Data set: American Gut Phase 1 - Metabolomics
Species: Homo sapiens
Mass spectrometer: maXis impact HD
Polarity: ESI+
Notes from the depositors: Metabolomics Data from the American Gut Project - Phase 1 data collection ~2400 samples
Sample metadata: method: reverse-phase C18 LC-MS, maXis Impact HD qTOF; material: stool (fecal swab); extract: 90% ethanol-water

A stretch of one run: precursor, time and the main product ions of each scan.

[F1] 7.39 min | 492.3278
[97.095, 4]
[107.069, 8]
[113.132, 5]
[132.075, 4]
[133.086, 8]
[166.091, 5]
[171.137, 6]
[188.104, 7]
[199.168, 5]
[210.112, 5]
[238.058, 5]
[239.238, 12]
[255.234, 17]
[265.165, 7]
[281.246, 5]
[283.262, 100]
[284.267, 29]
[309.272, 6]
[399.286, 4]
[433.293, 4]
[437.223, 4]
[452.801, 5]
[489.308, 5]
[489.794, 8]

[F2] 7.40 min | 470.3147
[87.046, 5]
[89.055, 7]
[97.098, 5]
[133.085, 10]
[166.087, 8]
[177.112, 10]
[188.107, 5]
[232.125, 4]
[239.234, 13]
[240.236, 4]
[283.263, 100]
[284.270, 11]
[326.296, 4]
[351.202, 5]
[352.236, 4]
[459.548, 5]
[467.312, 6]
[470.313, 10]

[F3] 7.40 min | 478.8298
[89.054, 5]
[124.079, 7]
[166.087, 6]
[177.111, 10]
[210.114, 6]
[239.234, 9]
[255.233, 9]
[283.263, 100]
[284.267, 14]

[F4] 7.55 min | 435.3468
[98.982, 100]
[206.163, 8]
[213.018, 9]
[219.119, 4]
[255.228, 11]
[267.168, 5]
[283.257, 10]
[325.299, 7]
[360.211, 6]
[377.265, 5]
[380.309, 7]
[433.084, 5]
[433.290, 7]

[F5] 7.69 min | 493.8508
[89.056, 4]
[99.079, 7]
[133.085, 9]
[144.076, 6]
[170.097, 5]
[177.111, 5]
[188.101, 8]
[283.262, 100]
[284.226, 5]
[284.268, 16]
[344.255, 4]
[351.194, 5]
[477.375, 30]
[485.341, 4]
[485.837, 6]

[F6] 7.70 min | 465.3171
[120.083, 4]
[122.100, 5]
[123.077, 5]
[133.098, 4]
[162.906, 4]
[165.166, 4]
[189.162, 9]
[205.108, 9]
[209.010, 4]
[225.062, 8]
[256.238, 8]
[283.261, 4]
[313.206, 6]
[325.122, 4]
[345.263, 5]
[346.273, 5]
[405.295, 22]
[421.344, 7]
[425.807, 5]
[443.199, 4]
[446.339, 8]
[451.325, 4]
[462.387, 5]
[463.299, 8]
[463.340, 4]
[463.386, 6]
[465.314, 100]

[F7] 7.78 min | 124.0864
[123.051, 7]
[123.119, 4]
[124.004, 8]
[124.037, 12]
[124.087, 100]

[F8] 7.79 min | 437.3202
[85.102, 3]
[98.984, 66]
[116.079, 3]
[133.087, 3]
[177.107, 3]
[185.879, 4]
[283.273, 3]
[304.266, 3]
[343.289, 4]
[377.274, 4]
[381.428, 4]
[434.085, 3]
[435.323, 3]
[437.323, 100]

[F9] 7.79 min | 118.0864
[117.070, 8]
[118.085, 100]
[118.109, 11]

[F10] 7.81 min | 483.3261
[87.041, 6]
[159.115, 4]
[211.171, 5]
[313.283, 7]
[480.545, 5]
[481.264, 9]
[481.298, 17]
[481.347, 100]
[481.514, 4]

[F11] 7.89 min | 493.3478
[89.058, 14]
[133.086, 22]
[171.138, 16]
[177.108, 9]
[221.132, 9]
[227.199, 14]
[265.160, 7]
[297.279, 19]
[311.293, 100]
[312.297, 28]

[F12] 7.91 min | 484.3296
[89.058, 10]
[97.105, 5]
[101.057, 5]
[103.035, 4]
[107.070, 4]
[109.100, 6]
[111.112, 4]
[113.130, 5]
[117.093, 7]
[144.077, 6]
[165.035, 6]
[169.198, 6]
[179.137, 4]
[183.171, 8]
[188.100, 4]
[201.158, 5]
[203.131, 5]
[227.201, 6]
[254.177, 7]
[267.271, 9]
[311.294, 100]
[312.234, 6]
[312.287, 19]
[336.366, 4]
[359.193, 6]
[381.349, 6]
[441.270, 6]
[465.268, 5]
[481.306, 6]
[482.345, 4]
